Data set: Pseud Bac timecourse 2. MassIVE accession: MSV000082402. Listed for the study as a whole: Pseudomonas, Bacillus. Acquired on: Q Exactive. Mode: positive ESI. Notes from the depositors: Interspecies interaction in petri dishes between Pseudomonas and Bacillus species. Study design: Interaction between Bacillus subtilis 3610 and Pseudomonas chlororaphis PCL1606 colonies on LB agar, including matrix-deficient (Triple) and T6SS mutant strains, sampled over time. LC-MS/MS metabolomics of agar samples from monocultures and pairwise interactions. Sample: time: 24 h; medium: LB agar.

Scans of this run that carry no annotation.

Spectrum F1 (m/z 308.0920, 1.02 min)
285.0757 999 / 257.0808 333 / 303.0860 253 / 267.0643 136 / 275.0919 105 / 211.1050 100 / 192.0549 62 / 140.0025 52 / 86.0968 44 / 195.0742 42

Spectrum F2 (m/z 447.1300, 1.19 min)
261.0548 999 / 279.0648 288 / 249.0620 157 / 188.0711 103 / 447.1334 102 / 402.1135 99 / 316.0612 89 / 215.0504 59 / 430.1073 57 / 243.0452 55

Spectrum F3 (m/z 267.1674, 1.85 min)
267.1671 999 / 154.0839 273 / 217.1117 30

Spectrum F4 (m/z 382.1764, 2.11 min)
382.1761 999 / 269.0929 483 / 285.1205 261 / 172.0402 159 / 251.0827 117 / 138.0524 97 / 188.0678 69 / 154.0839 45 / 198.0529 30 / 251.1364 25

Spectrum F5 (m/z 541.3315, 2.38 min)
351.2028 999 / 183.1492 539 / 266.1133 521 / 379.1977 310 / 183.0762 86 / 496.2747 67 / 211.1438 56 / 328.2224 53 / 238.1180 47 / 450.2695 42

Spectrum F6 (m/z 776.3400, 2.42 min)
203.1024 999 / 776.3502 855 / 340.1504 526 / 411.1873 522 / 136.0759 339 / 677.2938 325 / 197.1285 270 / 225.1239 227 / 383.1921 214 / 548.2545 61

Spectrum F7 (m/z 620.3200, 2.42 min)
620.3141 999 / 455.2747 298 / 160.0347 107 / 483.2663 49 / 342.1660 48 / 86.0967 43 / 461.2602 41 / 505.2464 31 / 229.1546 24 / 312.8228 23

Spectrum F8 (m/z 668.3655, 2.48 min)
229.1547 999 / 212.1030 600 / 440.2505 394 / 539.2689 150 / 440.1993 119 / 184.1081 119 / 167.0815 115 / 201.1232 84 / 439.1989 81 / 195.0764 74

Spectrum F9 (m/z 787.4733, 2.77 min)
787.4691 999 / 659.4100 168 / 516.3555 149 / 742.4425 96 / 597.2244 60 / 492.7904 51 / 300.1863 49 / 192.2065 45 / 218.1422 43 / 253.9914 43

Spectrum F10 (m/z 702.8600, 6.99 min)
226.9516 999 / 158.9642 497 / 90.9766 429 / 362.9263 212 / 294.9385 63 / 227.2012 60 / 430.9141 28

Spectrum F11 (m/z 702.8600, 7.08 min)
226.9515 999 / 158.9642 519 / 90.9766 475 / 362.9268 183 / 430.9120 54 / 294.9380 50 / 227.2008 23

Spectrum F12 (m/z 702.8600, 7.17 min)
226.9516 999 / 158.9642 563 / 90.9767 454 / 362.9271 175 / 430.9113 52 / 294.9391 46 / 227.2002 43

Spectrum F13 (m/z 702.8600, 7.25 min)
226.9517 999 / 158.9642 543 / 90.9767 406 / 362.9264 199 / 294.9392 59 / 430.9133 47 / 227.2008 21

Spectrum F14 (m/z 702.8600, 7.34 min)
226.9516 999 / 158.9642 513 / 90.9767 360 / 362.9272 180 / 294.9378 54 / 227.2003 40 / 430.9117 38

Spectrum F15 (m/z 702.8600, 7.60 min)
226.9516 999 / 158.9642 542 / 90.9767 424 / 362.9262 200 / 294.9389 54 / 430.9121 46 / 227.2006 24

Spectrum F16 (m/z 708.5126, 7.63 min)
495.2662 999 / 439.2030 585 / 607.3911 568 / 551.3290 429 / 663.4546 378 / 200.9525 299 / 383.1398 230 / 336.9274 62 / 327.0786 46 / 585.3953 36

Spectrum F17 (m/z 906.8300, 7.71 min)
226.9515 999 / 158.9641 430 / 90.9766 282 / 362.9264 221 / 430.9134 204 / 294.9385 51 / 498.8988 34

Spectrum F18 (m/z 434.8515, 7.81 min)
90.9767 999 / 220.9349 888 / 288.9214 299 / 232.9283 57 / 256.0724 31 / 362.2969 31 / 88.0049 27 / 121.1442 26
